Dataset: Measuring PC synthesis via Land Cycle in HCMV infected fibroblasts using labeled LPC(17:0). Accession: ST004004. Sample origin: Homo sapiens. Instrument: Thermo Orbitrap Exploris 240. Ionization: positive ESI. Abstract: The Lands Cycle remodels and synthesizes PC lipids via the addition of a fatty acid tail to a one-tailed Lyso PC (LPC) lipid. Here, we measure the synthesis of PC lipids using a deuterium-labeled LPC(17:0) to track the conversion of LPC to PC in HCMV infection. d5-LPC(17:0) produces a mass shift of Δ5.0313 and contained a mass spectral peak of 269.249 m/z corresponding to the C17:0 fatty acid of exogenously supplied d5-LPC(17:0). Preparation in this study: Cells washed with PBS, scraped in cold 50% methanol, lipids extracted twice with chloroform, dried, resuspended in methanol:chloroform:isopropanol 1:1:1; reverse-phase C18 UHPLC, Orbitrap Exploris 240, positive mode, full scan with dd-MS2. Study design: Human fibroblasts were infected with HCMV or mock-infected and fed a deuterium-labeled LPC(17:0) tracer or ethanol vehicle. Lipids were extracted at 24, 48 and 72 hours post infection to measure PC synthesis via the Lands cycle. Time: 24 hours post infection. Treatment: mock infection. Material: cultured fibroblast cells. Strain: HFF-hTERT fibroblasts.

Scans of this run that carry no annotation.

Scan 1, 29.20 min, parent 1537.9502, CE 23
228.962 (999), 1536.029 (252), 1426.759 (250), 967.522 (241), 1018.269 (221)

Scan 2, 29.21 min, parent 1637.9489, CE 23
1530.240 (999), 490.078 (906), 1548.674 (846), 507.568 (833), 354.110 (782), 429.525 (761), 350.643 (754)

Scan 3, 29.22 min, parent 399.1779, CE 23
399.178 (999), 390.276 (24), 194.057 (24), 261.912 (20), 180.056 (18)

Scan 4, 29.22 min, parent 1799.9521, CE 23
228.966 (999), 202.089 (327), 989.066 (233), 246.824 (190)

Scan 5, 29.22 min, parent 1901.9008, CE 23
202.089 (999), 781.266 (593), 1272.635 (592), 157.599 (580), 1486.172 (579), 485.729 (548), 790.825 (545), 192.962 (535), 194.957 (505), 345.748 (500)

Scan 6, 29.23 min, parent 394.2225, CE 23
88.978 (999), 228.970 (745), 162.150 (708), 169.025 (684), 53.977 (679), 189.219 (649), 334.102 (633), 118.156 (606)

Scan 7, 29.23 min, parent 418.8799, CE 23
329.004 (999), 50.924 (856), 336.029 (843), 342.801 (819), 162.914 (799), 203.071 (734), 341.301 (726)

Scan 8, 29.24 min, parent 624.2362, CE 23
152.187 (999), 88.978 (972), 416.102 (924), 172.934 (899), 216.079 (801)

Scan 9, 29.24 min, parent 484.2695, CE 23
484.273 (999), 161.822 (619), 355.241 (568), 118.025 (544), 377.463 (524), 51.961 (510), 110.087 (490)

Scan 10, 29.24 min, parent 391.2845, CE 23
202.090 (999), 228.969 (619), 333.805 (491), 343.890 (482), 117.869 (471), 191.915 (469), 97.951 (460)

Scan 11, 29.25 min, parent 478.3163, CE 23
472.388 (999), 273.337 (940), 87.939 (913), 171.034 (894), 337.163 (885), 126.069 (865), 465.276 (853), 422.953 (820)

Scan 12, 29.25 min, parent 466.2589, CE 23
202.090 (999), 415.111 (660), 108.067 (563), 380.366 (519), 295.105 (502), 451.435 (496)
